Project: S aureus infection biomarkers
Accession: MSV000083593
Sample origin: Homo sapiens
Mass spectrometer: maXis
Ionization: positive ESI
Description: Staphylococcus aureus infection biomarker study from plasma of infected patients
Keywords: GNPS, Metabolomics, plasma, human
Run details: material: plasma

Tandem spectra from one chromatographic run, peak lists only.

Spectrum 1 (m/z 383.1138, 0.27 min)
```text
80.946 / 183
82.943 / 95
90.975 / 38
96.910 / 41
134.995 / 74
138.903 / 63
140.896 / 57
191.033 / 57
196.867 / 71
198.831 / 35
198.865 / 67
203.005 / 47
203.051 / 1000
204.046 / 71
205.068 / 126
206.887 / 83
208.887 / 73
214.003 / 61
221.019 / 47
223.032 / 38
227.051 / 68
280.092 / 46
```

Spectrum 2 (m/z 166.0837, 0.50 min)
```text
91.051 / 94
93.068 / 66
102.043 / 29
103.051 / 1000
104.054 / 127
118.063 / 23
119.070 / 34
120.077 / 849
121.081 / 84
```

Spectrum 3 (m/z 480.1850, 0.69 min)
```text
101.023 / 56
114.926 / 47
181.066 / 58
183.082 / 47
199.074 / 164
213.091 / 60
216.098 / 77
227.104 / 49
242.112 / 63
242.129 / 90
243.100 / 114
268.132 / 312
269.138 / 76
286.063 / 44
286.142 / 1000
287.146 / 202
462.172 / 207
480.181 / 50
```

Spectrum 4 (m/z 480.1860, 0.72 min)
```text
113.021 / 139
175.076 / 56
183.080 / 93
199.076 / 224
213.091 / 81
216.083 / 57
225.086 / 75
230.103 / 56
240.101 / 70
242.114 / 144
243.102 / 77
258.147 / 68
268.132 / 338
269.134 / 80
286.104 / 139
286.141 / 1000
287.137 / 112
288.149 / 63
462.122 / 61
462.177 / 148
463.177 / 59
480.181 / 56
```

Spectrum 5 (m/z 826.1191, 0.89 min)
```text
146.055 / 34
159.086 / 35
188.069 / 370
189.071 / 36
203.047 / 48
205.097 / 97
206.091 / 21
404.942 / 21
540.008 / 38
622.029 / 1000
623.035 / 115
644.012 / 66
```

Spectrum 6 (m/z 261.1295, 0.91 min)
```text
89.022 / 53
99.045 / 49
114.036 / 1000
115.040 / 104
116.032 / 46
116.056 / 43
142.029 / 84
152.955 / 43
160.041 / 818
161.047 / 114
193.037 / 45
261.130 / 259
```

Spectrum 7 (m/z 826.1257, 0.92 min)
```text
146.054 / 145
188.068 / 466
189.067 / 55
203.053 / 71
205.096 / 80
206.099 / 48
622.032 / 1000
623.032 / 190
644.003 / 78
```

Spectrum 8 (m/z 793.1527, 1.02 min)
```text
137.094 / 69
154.121 / 289
155.123 / 33
172.132 / 1000
173.135 / 105
```

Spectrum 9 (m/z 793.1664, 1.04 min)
```text
137.094 / 51
154.120 / 268
155.123 / 41
172.130 / 1000
173.135 / 103
```

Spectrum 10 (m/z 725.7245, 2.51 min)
```text
83.048 / 100
100.074 / 1000
100.111 / 837
101.078 / 71
101.114 / 107
118.083 / 265
127.036 / 62
144.100 / 917
145.106 / 79
151.073 / 50
155.113 / 64
163.071 / 51
185.126 / 132
240.062 / 62
242.080 / 149
257.090 / 56
286.071 / 74
299.170 / 176
303.096 / 238
329.074 / 285
343.095 / 53
360.120 / 45
```

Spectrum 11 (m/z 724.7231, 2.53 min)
```text
100.073 / 836
100.110 / 672
101.079 / 81
101.120 / 51
118.085 / 328
126.089 / 148
127.036 / 53
127.073 / 42
144.100 / 1000
145.102 / 108
149.054 / 42
155.116 / 98
173.045 / 88
185.125 / 137
240.059 / 58
241.065 / 59
242.075 / 123
268.065 / 46
299.171 / 147
303.097 / 204
329.076 / 151
343.114 / 43
```

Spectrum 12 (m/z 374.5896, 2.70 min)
```text
106.064 / 626
114.035 / 375
120.008 / 267
122.022 / 131
130.065 / 148
132.042 / 173
145.072 / 115
146.061 / 294
151.983 / 500
160.042 / 1000
173.069 / 266
177.030 / 240
185.068 / 127
189.066 / 209
191.083 / 111
201.063 / 254
213.060 / 153
214.069 / 109
241.034 / 153
259.072 / 312
260.074 / 132
333.091 / 193
```

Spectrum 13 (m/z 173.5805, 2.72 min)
```text
84.957 / 166
100.970 / 144
107.022 / 151
109.040 / 147
116.048 / 282
124.057 / 160
128.046 / 325
129.039 / 155
133.030 / 331
134.053 / 259
135.032 / 223
136.053 / 604
148.054 / 784
149.021 / 160
150.015 / 254
153.046 / 151
155.059 / 743
156.061 / 219
161.028 / 347
163.064 / 1000
170.048 / 183
172.057 / 273
```

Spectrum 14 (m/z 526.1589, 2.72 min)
```text
106.064 / 979
128.051 / 292
147.089 / 309
151.084 / 139
160.041 / 334
173.069 / 214
174.057 / 1000
175.086 / 534
189.068 / 353
191.084 / 264
201.065 / 334
213.065 / 179
220.107 / 142
259.068 / 222
261.104 / 241
264.093 / 253
279.113 / 266
307.109 / 897
308.111 / 157
324.135 / 723
333.086 / 313
350.115 / 209
```

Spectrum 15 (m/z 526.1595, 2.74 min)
```text
106.064 / 1000
128.052 / 203
147.091 / 260
160.041 / 308
173.069 / 127
174.057 / 676
175.086 / 353
189.068 / 293
191.083 / 212
192.063 / 108
201.065 / 187
213.065 / 100
216.085 / 103
220.107 / 133
259.069 / 194
261.104 / 172
264.097 / 187
279.117 / 188
307.108 / 593
324.136 / 610
333.089 / 223
350.116 / 163
```

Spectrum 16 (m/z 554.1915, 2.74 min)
```text
99.091 / 348
106.064 / 1000
115.086 / 312
128.053 / 234
143.081 / 327
147.092 / 146
151.085 / 239
160.041 / 339
174.057 / 704
175.085 / 509
189.065 / 283
191.080 / 148
201.063 / 191
218.092 / 183
248.136 / 169
259.070 / 200
261.108 / 199
279.112 / 244
304.112 / 154
307.107 / 666
324.134 / 666
333.087 / 216
```

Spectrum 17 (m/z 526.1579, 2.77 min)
```text
106.063 / 1000
128.050 / 247
147.090 / 223
151.086 / 138
160.041 / 312
173.068 / 133
174.057 / 795
175.085 / 384
189.068 / 294
191.083 / 208
201.065 / 183
220.106 / 118
259.070 / 237
261.104 / 187
262.089 / 131
264.097 / 220
279.115 / 232
307.110 / 683
324.137 / 698
325.139 / 120
333.088 / 301
350.116 / 188
```

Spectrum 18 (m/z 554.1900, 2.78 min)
```text
99.088 / 555
106.061 / 1000
115.082 / 283
128.049 / 203
143.079 / 237
147.088 / 216
151.084 / 156
160.041 / 235
174.055 / 663
175.084 / 385
189.067 / 308
191.086 / 117
201.062 / 145
259.069 / 177
261.099 / 131
262.087 / 141
279.114 / 253
307.106 / 537
308.114 / 148
321.083 / 120
324.137 / 584
325.133 / 125
```

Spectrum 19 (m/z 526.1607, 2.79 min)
```text
106.063 / 1000
128.051 / 241
147.090 / 231
151.085 / 116
160.042 / 354
173.070 / 128
174.057 / 771
175.061 / 107
175.085 / 418
189.068 / 295
191.083 / 185
201.065 / 222
220.106 / 108
259.070 / 206
261.104 / 171
262.089 / 110
264.096 / 184
279.115 / 260
307.110 / 604
324.135 / 612
333.089 / 238
350.116 / 164
```

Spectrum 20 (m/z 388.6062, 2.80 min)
```text
99.088 / 174
100.075 / 102
106.063 / 502
114.035 / 600
115.084 / 632
120.011 / 234
122.026 / 161
146.058 / 136
151.982 / 256
160.041 / 1000
161.044 / 118
173.069 / 266
177.030 / 212
189.067 / 105
191.080 / 79
201.064 / 368
208.046 / 79
213.065 / 176
241.028 / 241
255.113 / 94
259.070 / 213
333.091 / 89
```

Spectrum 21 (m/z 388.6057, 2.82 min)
```text
99.090 / 234
100.074 / 225
106.064 / 555
114.036 / 648
115.085 / 660
118.063 / 105
120.009 / 199
122.025 / 146
144.064 / 81
145.073 / 86
146.058 / 124
151.982 / 257
160.041 / 1000
162.038 / 79
173.070 / 205
177.032 / 165
191.080 / 87
201.065 / 324
213.065 / 194
241.030 / 236
259.070 / 196
333.090 / 135
```

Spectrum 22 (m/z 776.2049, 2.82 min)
```text
106.064 / 1000
143.079 / 230
160.042 / 207
189.069 / 149
191.079 / 113
201.064 / 322
217.064 / 439
241.029 / 689
248.139 / 745
259.068 / 208
276.134 / 536
298.051 / 453
312.101 / 120
333.088 / 876
333.158 / 187
334.094 / 180
336.065 / 135
431.105 / 835
432.107 / 202
441.087 / 219
457.084 / 322
474.178 / 177
```

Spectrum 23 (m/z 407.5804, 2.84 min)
```text
99.091 / 189
106.065 / 99
114.037 / 378
115.087 / 84
160.042 / 1000
165.001 / 62
185.022 / 61
191.947 / 88
199.037 / 61
209.953 / 99
273.058 / 74
290.083 / 145
291.067 / 95
298.048 / 66
308.054 / 147
316.057 / 129
334.070 / 127
342.047 / 65
360.050 / 97
361.117 / 73
378.061 / 91
388.131 / 71
```

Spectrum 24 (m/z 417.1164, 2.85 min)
```text
99.090 / 160
100.075 / 183
106.064 / 480
114.036 / 527
115.086 / 469
122.025 / 142
130.048 / 94
131.994 / 86
146.060 / 92
158.059 / 86
160.042 / 1000
161.044 / 87
173.070 / 103
177.031 / 352
177.998 / 222
200.033 / 85
201.064 / 183
213.065 / 84
217.062 / 97
223.018 / 88
243.080 / 106
298.053 / 193
```

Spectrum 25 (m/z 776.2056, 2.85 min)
```text
99.091 / 175
100.073 / 225
106.064 / 931
115.086 / 216
143.081 / 346
160.041 / 239
189.067 / 205
201.063 / 307
217.060 / 718
241.030 / 713
248.138 / 841
259.066 / 236
276.133 / 729
298.054 / 456
333.088 / 1000
333.155 / 188
334.092 / 203
431.105 / 922
432.110 / 228
441.089 / 300
457.086 / 454
474.180 / 258
```

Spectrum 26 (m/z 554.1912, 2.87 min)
```text
99.090 / 384
100.074 / 178
106.063 / 1000
115.085 / 245
128.051 / 178
143.080 / 143
147.090 / 227
151.086 / 135
160.041 / 284
174.057 / 593
175.085 / 379
189.068 / 286
191.084 / 147
248.139 / 158
261.104 / 152
279.116 / 235
307.110 / 652
308.113 / 108
324.137 / 683
325.140 / 121
333.090 / 115
350.117 / 161
```

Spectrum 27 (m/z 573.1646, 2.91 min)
```text
106.063 / 721
174.056 / 338
175.085 / 256
189.064 / 189
216.063 / 458
234.076 / 184
258.075 / 425
294.119 / 426
304.098 / 223
307.111 / 547
321.123 / 172
324.136 / 723
325.141 / 191
331.108 / 376
345.118 / 182
349.117 / 1000
350.116 / 278
372.094 / 282
389.110 / 749
390.113 / 168
410.213 / 393
430.139 / 545
```

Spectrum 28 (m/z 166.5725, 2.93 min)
```text
107.027 / 116
109.043 / 236
116.047 / 218
128.046 / 226
132.022 / 172
133.031 / 150
134.039 / 127
134.057 / 261
135.045 / 608
136.053 / 918
147.041 / 109
148.020 / 95
148.053 / 1000
149.057 / 122
150.035 / 87
155.057 / 648
158.038 / 144
160.041 / 108
161.025 / 375
161.051 / 101
163.063 / 801
164.067 / 91
```

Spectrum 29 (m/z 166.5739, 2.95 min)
```text
109.042 / 241
116.047 / 209
128.047 / 354
132.023 / 193
133.029 / 143
134.038 / 146
134.058 / 219
135.045 / 396
136.053 / 719
137.057 / 107
146.038 / 125
148.055 / 1000
149.057 / 135
150.035 / 145
154.063 / 123
155.060 / 474
158.045 / 97
160.043 / 107
161.025 / 311
162.034 / 97
163.064 / 723
164.068 / 81
```

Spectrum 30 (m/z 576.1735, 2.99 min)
```text
99.089 / 101
106.064 / 242
117.102 / 100
139.084 / 157
147.092 / 114
174.057 / 136
216.063 / 252
268.137 / 159
294.119 / 1000
295.128 / 166
298.088 / 110
324.138 / 182
331.102 / 137
349.111 / 110
372.100 / 623
373.094 / 109
374.094 / 105
382.221 / 191
390.120 / 96
410.214 / 940
411.223 / 287
430.143 / 127
```

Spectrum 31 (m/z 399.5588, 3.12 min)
```text
93.052 / 82
107.058 / 94
108.042 / 240
140.015 / 613
147.079 / 73
148.084 / 81
156.010 / 407
160.084 / 101
195.973 / 592
213.983 / 210
231.965 / 77
231.992 / 350
232.994 / 77
250.005 / 1000
251.004 / 176
252.003 / 75
254.056 / 201
292.003 / 257
310.020 / 213
328.024 / 790
329.030 / 166
346.039 / 396
```

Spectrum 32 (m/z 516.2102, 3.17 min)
```text
106.065 / 222
137.095 / 104
147.087 / 49
152.070 / 107
154.121 / 454
155.101 / 47
155.123 / 89
166.085 / 215
167.094 / 114
168.100 / 167
172.131 / 1000
173.135 / 63
178.046 / 48
180.064 / 68
205.093 / 76
207.112 / 264
210.075 / 182
212.090 / 871
213.092 / 145
235.116 / 141
251.102 / 131
327.073 / 205
```

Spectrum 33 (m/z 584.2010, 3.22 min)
```text
106.065 / 1000
113.070 / 122
115.087 / 362
116.070 / 205
131.080 / 188
159.075 / 125
160.043 / 340
178.088 / 238
200.038 / 133
201.065 / 328
206.080 / 274
217.055 / 125
223.105 / 156
233.091 / 182
247.075 / 121
259.070 / 230
264.132 / 278
288.148 / 110
332.133 / 106
333.087 / 552
365.115 / 147
382.140 / 212
```

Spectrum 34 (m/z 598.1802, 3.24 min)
```text
99.050 / 143
106.064 / 1000
114.039 / 90
129.065 / 175
145.061 / 125
146.061 / 87
160.042 / 405
173.070 / 201
178.079 / 260
200.034 / 189
201.061 / 204
206.077 / 91
217.066 / 86
223.100 / 86
247.076 / 109
259.071 / 351
260.076 / 128
278.114 / 214
289.100 / 118
306.108 / 127
332.138 / 95
333.091 / 464
```

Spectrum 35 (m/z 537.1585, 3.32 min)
```text
106.065 / 236
160.041 / 70
173.072 / 75
178.085 / 118
200.040 / 68
201.065 / 148
206.081 / 65
207.065 / 306
213.066 / 53
223.107 / 90
229.046 / 186
232.062 / 51
233.094 / 51
249.090 / 70
259.073 / 191
264.098 / 101
333.090 / 362
343.116 / 1000
344.119 / 168
359.082 / 50
361.130 / 173
377.092 / 54
```

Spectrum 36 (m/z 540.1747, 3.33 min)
```text
106.064 / 929
160.041 / 481
173.070 / 258
178.085 / 407
200.037 / 262
201.065 / 566
206.081 / 307
213.065 / 222
217.063 / 126
220.107 / 127
223.107 / 250
232.063 / 140
233.092 / 134
241.061 / 135
249.090 / 222
259.071 / 568
264.097 / 363
287.084 / 117
333.090 / 1000
334.093 / 190
365.116 / 127
382.142 / 122
```

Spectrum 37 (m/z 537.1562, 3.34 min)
```text
106.064 / 818
160.042 / 426
173.070 / 229
178.085 / 369
200.037 / 242
201.065 / 514
206.080 / 267
213.065 / 191
217.063 / 106
220.108 / 106
223.107 / 231
232.064 / 124
233.091 / 121
241.061 / 138
249.089 / 205
259.071 / 542
264.097 / 317
285.123 / 90
287.084 / 133
333.089 / 1000
365.116 / 126
382.142 / 115
```

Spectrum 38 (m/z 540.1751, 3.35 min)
```text
106.064 / 1000
160.041 / 481
173.070 / 260
178.085 / 409
200.037 / 258
201.065 / 514
206.080 / 268
213.065 / 208
217.063 / 92
220.107 / 113
223.107 / 198
232.063 / 118
233.091 / 119
241.060 / 138
249.089 / 185
259.070 / 525
264.097 / 291
287.084 / 127
333.089 / 825
334.092 / 153
365.116 / 106
382.143 / 98
```

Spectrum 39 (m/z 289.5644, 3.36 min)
```text
97.993 / 115
106.063 / 270
114.036 / 1000
115.034 / 84
116.032 / 77
124.999 / 163
127.015 / 88
142.032 / 117
143.010 / 226
160.041 / 732
161.024 / 337
171.007 / 105
178.008 / 83
179.032 / 89
180.033 / 86
189.014 / 81
215.080 / 263
228.032 / 122
229.027 / 116
247.040 / 224
265.049 / 126
279.065 / 94
```

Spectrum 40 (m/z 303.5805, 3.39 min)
```text
106.065 / 217
114.036 / 1000
115.085 / 183
144.030 / 73
153.031 / 73
160.041 / 779
162.045 / 84
171.043 / 239
188.072 / 85
189.053 / 468
199.037 / 187
201.052 / 88
207.066 / 291
215.080 / 71
216.064 / 113
217.049 / 226
226.037 / 76
247.037 / 70
265.047 / 147
273.066 / 86
283.056 / 79
291.075 / 77
```

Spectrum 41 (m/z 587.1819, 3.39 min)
```text
106.063 / 724
115.084 / 309
160.041 / 416
178.085 / 302
201.062 / 370
216.066 / 388
223.106 / 389
248.140 / 405
259.070 / 429
271.066 / 235
279.066 / 436
312.085 / 329
332.094 / 243
333.089 / 824
349.116 / 491
350.101 / 289
352.125 / 1000
382.141 / 308
389.110 / 415
403.128 / 768
430.105 / 975
468.219 / 612
```

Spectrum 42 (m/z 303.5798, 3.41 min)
```text
97.990 / 105
106.063 / 277
114.035 / 1000
115.040 / 112
115.086 / 150
142.032 / 76
153.032 / 109
160.041 / 747
161.046 / 74
162.042 / 120
171.040 / 218
173.074 / 78
178.087 / 78
188.067 / 109
189.053 / 368
199.037 / 217
201.053 / 108
207.064 / 375
215.077 / 84
217.049 / 226
247.039 / 81
265.046 / 129
```

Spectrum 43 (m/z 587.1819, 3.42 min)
```text
106.063 / 915
160.042 / 403
178.085 / 323
201.064 / 356
216.066 / 441
223.106 / 300
248.138 / 313
259.072 / 261
279.065 / 480
284.053 / 319
312.086 / 341
315.142 / 277
333.091 / 659
349.117 / 564
350.101 / 282
352.125 / 1000
382.143 / 279
387.163 / 294
389.113 / 481
403.129 / 678
430.104 / 886
468.220 / 640
```

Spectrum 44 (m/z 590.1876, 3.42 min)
```text
106.065 / 340
160.041 / 203
165.063 / 107
216.067 / 176
270.122 / 186
271.066 / 158
279.061 / 108
284.054 / 102
315.139 / 180
326.148 / 115
333.088 / 245
349.118 / 169
352.126 / 1000
353.127 / 217
387.163 / 299
403.128 / 175
430.103 / 818
431.105 / 232
436.196 / 105
468.219 / 545
469.225 / 132
518.202 / 140
```

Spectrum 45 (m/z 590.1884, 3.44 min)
```text
106.064 / 245
165.061 / 91
199.045 / 106
210.055 / 110
216.062 / 145
270.119 / 261
271.067 / 276
277.101 / 92
279.063 / 93
298.078 / 108
315.140 / 282
326.142 / 131
333.091 / 188
352.125 / 1000
353.126 / 276
387.159 / 192
389.115 / 128
430.101 / 993
431.103 / 253
436.198 / 90
468.216 / 523
469.217 / 117
```

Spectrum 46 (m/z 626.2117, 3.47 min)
```text
99.091 / 152
106.063 / 1000
115.085 / 175
143.080 / 163
160.042 / 364
173.068 / 125
200.035 / 140
201.064 / 324
217.063 / 128
236.089 / 204
248.138 / 246
259.070 / 241
264.085 / 249
276.131 / 121
281.112 / 338
305.089 / 120
307.094 / 118
333.089 / 691
334.090 / 146
440.147 / 118
623.031 / 356
624.035 / 140
```

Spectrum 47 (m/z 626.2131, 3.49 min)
```text
99.090 / 178
100.075 / 98
106.065 / 1000
107.066 / 104
115.086 / 157
143.080 / 210
146.058 / 95
160.042 / 457
200.037 / 179
201.065 / 342
217.062 / 110
236.091 / 270
248.138 / 228
259.071 / 341
264.085 / 304
281.112 / 347
305.088 / 119
333.089 / 638
334.092 / 128
440.146 / 102
623.032 / 298
624.033 / 96
```

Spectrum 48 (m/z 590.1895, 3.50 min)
```text
147.046 / 93
165.060 / 72
178.086 / 93
182.020 / 68
210.051 / 123
270.117 / 127
271.068 / 194
277.099 / 81
315.143 / 204
326.150 / 115
352.124 / 1000
353.127 / 178
387.163 / 229
388.164 / 85
430.101 / 661
431.108 / 175
432.104 / 75
436.190 / 110
468.220 / 512
469.219 / 107
518.198 / 110
546.207 / 77
```

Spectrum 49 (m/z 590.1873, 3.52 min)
```text
165.060 / 78
188.084 / 65
189.091 / 93
190.095 / 85
198.020 / 262
236.050 / 95
270.123 / 94
277.091 / 94
296.070 / 1000
297.070 / 168
298.067 / 70
315.144 / 251
316.148 / 72
352.128 / 404
353.126 / 110
387.167 / 86
430.102 / 497
431.111 / 125
440.228 / 76
468.220 / 364
469.227 / 106
518.200 / 99
```

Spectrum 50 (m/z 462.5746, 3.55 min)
```text
108.042 / 94
134.058 / 261
136.075 / 164
140.014 / 104
147.077 / 91
188.082 / 237
190.018 / 218
194.039 / 94
198.023 / 619
208.028 / 442
226.040 / 941
227.041 / 129
236.059 / 97
237.984 / 290
244.051 / 96
255.998 / 371
274.008 / 1000
275.009 / 141
296.071 / 709
297.072 / 127
352.031 / 295
370.041 / 145
```

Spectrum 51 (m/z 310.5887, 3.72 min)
```text
106.066 / 70
114.034 / 284
115.051 / 86
132.079 / 180
133.083 / 67
143.082 / 116
147.092 / 87
160.043 / 344
162.044 / 71
166.084 / 151
181.026 / 206
199.038 / 591
200.037 / 115
205.055 / 79
208.087 / 74
217.047 / 1000
218.052 / 157
235.057 / 68
235.119 / 70
240.062 / 106
260.058 / 64
308.170 / 77
```

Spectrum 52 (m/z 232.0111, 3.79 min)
```text
94.052 / 45
121.039 / 39
133.040 / 291
134.046 / 1000
135.054 / 65
136.005 / 55
145.029 / 68
149.033 / 813
150.041 / 458
151.039 / 37
153.014 / 45
164.003 / 66
165.007 / 87
172.052 / 36
181.007 / 135
182.013 / 100
184.041 / 228
185.047 / 39
199.029 / 581
200.039 / 632
201.040 / 53
232.008 / 252
```

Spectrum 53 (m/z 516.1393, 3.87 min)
```text
159.040 / 26
177.051 / 30
195.062 / 62
207.061 / 1000
208.064 / 135
226.035 / 25
229.044 / 71
235.041 / 54
269.031 / 40
275.124 / 129
276.125 / 26
285.108 / 34
287.041 / 26
303.119 / 130
321.130 / 70
343.111 / 563
351.106 / 47
359.075 / 63
369.116 / 36
377.086 / 201
378.089 / 36
395.097 / 56
```

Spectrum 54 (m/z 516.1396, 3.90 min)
```text
159.043 / 29
177.052 / 26
195.063 / 69
207.063 / 1000
208.066 / 121
229.045 / 98
235.041 / 26
269.032 / 23
275.126 / 137
276.129 / 26
285.111 / 38
303.120 / 121
304.124 / 26
321.132 / 74
343.112 / 608
344.116 / 21
351.106 / 34
359.076 / 58
369.121 / 21
377.088 / 169
378.089 / 38
395.097 / 52
```

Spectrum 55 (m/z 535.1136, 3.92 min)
```text
133.084 / 68
143.078 / 132
160.043 / 188
174.054 / 71
175.085 / 52
251.022 / 122
269.036 / 213
270.032 / 56
283.052 / 58
287.041 / 208
299.044 / 58
302.053 / 66
313.062 / 92
333.106 / 91
351.114 / 417
352.122 / 83
359.076 / 374
369.125 / 227
377.089 / 1000
378.095 / 122
395.050 / 81
395.098 / 142
```

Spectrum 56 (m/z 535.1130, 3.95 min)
```text
143.080 / 115
251.021 / 55
269.034 / 350
283.049 / 56
287.045 / 204
288.046 / 53
299.047 / 101
301.059 / 72
313.055 / 62
315.083 / 85
333.101 / 181
351.114 / 259
352.115 / 156
353.114 / 49
359.078 / 288
360.085 / 110
369.121 / 186
377.022 / 68
377.092 / 1000
378.094 / 180
395.104 / 372
396.102 / 74
```

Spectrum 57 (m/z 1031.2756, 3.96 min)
```text
321.130 / 61
343.118 / 127
344.112 / 26
359.081 / 248
360.081 / 33
377.091 / 1000
378.095 / 285
379.086 / 77
381.088 / 33
395.100 / 292
396.106 / 63
397.109 / 31
400.111 / 55
519.143 / 41
535.114 / 210
536.122 / 50
553.126 / 29
679.122 / 43
679.209 / 462
680.213 / 141
681.222 / 52
683.204 / 34
```

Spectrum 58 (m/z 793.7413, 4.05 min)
```text
86.094 / 77
169.135 / 127
183.150 / 495
185.054 / 147
185.093 / 132
197.131 / 129
203.066 / 92
211.146 / 281
213.085 / 1000
214.088 / 141
230.114 / 88
284.123 / 399
310.109 / 98
339.201 / 315
377.089 / 94
399.153 / 79
443.143 / 113
514.179 / 279
515.189 / 121
763.925 / 171
764.434 / 145
764.942 / 77
```

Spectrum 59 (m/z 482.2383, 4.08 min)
```text
119.071 / 139
134.057 / 522
135.063 / 267
160.072 / 184
178.084 / 232
203.091 / 854
204.096 / 384
224.090 / 854
225.089 / 137
229.104 / 240
236.089 / 135
250.106 / 233
259.154 / 268
336.146 / 144
337.148 / 151
362.161 / 133
380.171 / 151
392.208 / 250
426.175 / 780
427.178 / 173
436.233 / 168
482.238 / 1000
```

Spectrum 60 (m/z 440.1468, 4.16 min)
```text
87.025 / 113
114.037 / 281
115.022 / 101
121.065 / 202
146.060 / 262
160.042 / 897
164.070 / 1000
173.070 / 715
174.055 / 165
178.086 / 250
185.070 / 167
200.038 / 150
201.065 / 808
202.068 / 101
213.065 / 632
217.061 / 117
218.029 / 190
241.059 / 385
259.071 / 879
260.071 / 169
287.081 / 190
333.090 / 818
```
